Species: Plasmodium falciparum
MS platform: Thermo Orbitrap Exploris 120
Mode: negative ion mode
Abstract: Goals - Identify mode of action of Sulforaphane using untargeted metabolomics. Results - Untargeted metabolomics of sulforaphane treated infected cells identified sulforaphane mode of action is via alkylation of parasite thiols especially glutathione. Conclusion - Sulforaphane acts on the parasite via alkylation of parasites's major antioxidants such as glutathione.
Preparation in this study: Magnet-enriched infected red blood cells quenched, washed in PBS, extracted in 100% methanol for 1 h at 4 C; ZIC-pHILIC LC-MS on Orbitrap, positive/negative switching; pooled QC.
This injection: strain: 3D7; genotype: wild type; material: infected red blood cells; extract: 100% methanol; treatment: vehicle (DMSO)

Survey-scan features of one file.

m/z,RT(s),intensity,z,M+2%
91.022,25,1.5e6,-,-
91.022,35,1.2e6,-,-
91.022,39,1.2e6,-,-
91.022,58,1.2e6,-,-
91.022,70,1.4e6,-,-
91.022,109,1.4e6,-,-
747.518,139,4.5e7,1,11
773.534,139,3.6e7,1,-
771.518,139,1.9e7,1,-
745.503,139,1.7e7,1,-
769.503,139,1.0e7,1,-
795.519,139,7.2e6,1,-
743.487,139,4.3e6,1,-
767.487,139,3.6e6,1,-
797.535,139,3.4e6,1,22
83.058,139,2.1e6,-,-
821.535,139,1.7e6,1,-
85.949,139,1.6e6,-,-
85.725,139,9.1e5,-,-
82.834,139,8.2e5,-,-
793.503,140,2.2e6,1,-
759.519,140,1.8e6,-,-
83.170,140,9.5e5,-,-
86.061,140,7.9e5,-,-
719.487,141,2.0e6,1,-
761.535,141,1.8e6,1,10
733.503,141,1.7e6,1,13
808.514,142,2.7e6,1,-
784.514,142,2.3e6,1,-
883.535,142,1.3e6,1,-
465.304,142,1.3e6,1,6
823.550,142,1.1e6,1,17
833.519,142,1.1e6,-,-
441.203,142,9.8e5,1,-
857.519,142,9.2e5,1,-
835.534,143,2.8e6,-,-
861.550,143,2.6e6,1,-
836.544,143,2.4e6,1,-
859.535,143,1.5e6,1,-
885.550,143,1.2e6,1,26
760.515,144,1.4e6,1,-
810.530,144,6.2e6,1,14
834.529,144,2.5e6,-,-
782.498,144,1.0e6,1,-
786.530,145,5.0e6,1,-
863.566,145,1.3e6,1,-
788.546,146,1.6e6,1,-
511.304,151,1.0e6,-,-
83.058,152,9.7e5,-,-
840.540,152,7.7e5,1,-
112.986,156,9.2e5,-,-
277.217,159,1.5e6,1,-
843.559,159,1.2e6,-,-
661.505,160,1.4e6,-,-
285.222,160,1.3e6,1,-
283.207,160,8.5e5,1,-
713.496,160,7.9e5,-,-
736.493,161,1.6e6,-,-
311.296,161,1.2e6,-,-
635.490,161,7.8e5,-,-
303.233,164,2.1e6,1,-
239.129,164,2.0e6,1,-
816.540,164,1.1e6,-,-
279.233,164,6.2e6,1,5
844.572,164,2.5e6,1,-
236.105,164,1.2e6,1,-
305.249,164,1.1e6,1,-
241.217,164,8.1e5,-,-
281.249,165,3.1e7,1,2
255.233,165,2.2e7,-,-
293.176,165,2.1e7,1,1
283.264,165,2.0e7,1,2
199.170,165,3.7e6,1,-
842.556,165,2.3e6,-,-
637.505,165,2.1e6,1,10
712.493,165,1.8e6,-,-
868.572,165,1.6e6,1,-
765.528,165,1.6e6,1,-
269.249,165,1.5e6,1,-
253.217,165,1.4e6,1,-
739.513,165,1.4e6,-,-
536.505,165,1.2e6,-,-
762.508,165,1.1e6,1,-
329.249,165,9.7e5,1,-
221.155,165,9.6e5,-,-
309.171,165,9.3e5,1,-
737.496,165,8.1e5,-,-
818.556,166,6.8e6,-,-
792.538,166,2.6e6,1,-
870.587,168,8.8e5,-,-
637.541,168,8.4e5,-,-
229.181,171,1.4e7,-,-
663.521,171,2.9e6,1,-
256.236,173,3.6e6,-,-
821.575,174,1.3e7,-,-
714.509,174,3.6e6,1,-
738.509,174,3.3e6,-,-
740.524,174,2.7e6,-,-
230.184,174,1.8e6,1,-
806.556,174,1.3e6,1,-
299.202,174,7.7e5,-,-
846.587,174,4.4e6,-,-
764.524,174,3.3e6,-,-
819.559,174,3.2e6,-,-
301.217,174,1.6e6,-,-
673.482,174,8.0e5,-,-
847.591,177,2.1e6,-,-
763.561,177,1.6e6,1,-
820.571,178,2.7e7,-,-
822.578,178,3.3e6,-,-
794.556,178,3.3e6,-,-
91.175,178,1.2e6,-,-
834.587,178,1.1e6,1,-
157.123,180,8.4e6,1,-
741.528,182,1.3e6,-,-
171.139,184,1.5e6,-,-
205.160,184,8.3e5,-,-
795.559,184,1.4e6,-,-
742.540,186,4.0e6,-,-
766.541,186,1.9e6,1,-
716.524,191,6.1e6,1,-
173.118,193,1.7e7,1,1
143.108,193,2.7e6,-,-
112.986,193,1.1e6,-,-
750.545,194,9.1e5,-,-
208.061,195,7.7e5,1,-
242.176,198,6.0e6,1,-
713.474,200,1.4e6,1,29
677.497,202,4.0e6,1,9
739.496,202,1.9e6,1,14
129.092,202,1.5e6,-,-
729.521,203,2.7e6,1,8
743.543,203,2.2e6,1,-
228.160,203,1.9e6,-,-
325.202,203,1.4e6,-,-
313.119,203,1.0e6,1,-
171.103,203,1.0e6,-,-
451.329,204,3.8e7,1,3
487.306,204,2.1e7,1,31
513.330,204,1.2e7,-,-
634.321,204,8.0e6,1,5
514.324,204,6.9e6,1,5
241.145,204,4.7e6,-,-
115.076,204,2.9e6,-,-
597.387,204,2.7e6,1,-
474.236,204,2.1e6,1,-
237.124,204,1.9e6,1,-
498.257,204,1.2e6,-,-
298.190,204,1.1e6,-,-
214.145,204,1.0e6,-,-
391.209,204,9.9e5,-,-
431.251,204,9.0e5,-,-
316.657,204,8.9e5,2,-
189.113,204,8.7e5,-,-
454.231,204,8.0e5,-,-
178.051,204,8.0e5,-,-
371.219,204,4.4e7,1,2
528.268,204,8.8e6,1,4
185.106,204,2.6e6,2,-
225.161,206,9.0e6,1,-
91.022,219,1.4e6,-,-
91.022,227,1.8e6,-,-
75.009,247,3.4e6,-,-
75.009,254,5.4e6,-,-
91.022,255,1.5e6,-,-
75.009,256,6.6e6,-,-
75.009,261,8.4e6,-,-
646.615,266,2.2e6,1,7
75.009,268,1.3e7,-,-
75.009,270,1.7e7,-,-
665.537,270,8.3e5,1,-
75.009,277,1.8e7,-,-
1011.763,280,8.3e5,-,-
75.009,281,2.0e7,-,-
75.009,287,2.4e7,-,-
75.009,288,2.5e7,-,-
91.022,291,1.4e6,1,-
745.559,291,1.1e6,-,-
75.009,293,2.6e7,-,-
744.556,298,2.4e6,-,-
75.009,299,2.9e7,-,-
75.009,304,2.9e7,-,-
75.009,307,3.0e7,-,-
75.009,309,3.1e7,-,-
75.009,310,2.9e7,1,1
75.009,313,3.0e7,1,-
91.022,315,1.4e6,-,-
91.022,321,1.3e6,1,5
75.009,322,3.0e7,-,-
227.202,328,2.5e6,-,-
75.009,330,2.9e7,-,-
227.202,331,2.7e6,-,-
91.022,335,1.3e6,-,-
75.009,339,2.7e7,-,-
182.989,339,1.6e6,-,-
114.936,339,9.0e5,-,-
227.202,341,3.0e6,1,-
114.936,344,9.7e5,-,-
182.989,347,1.7e6,-,-
182.989,351,2.0e6,-,-
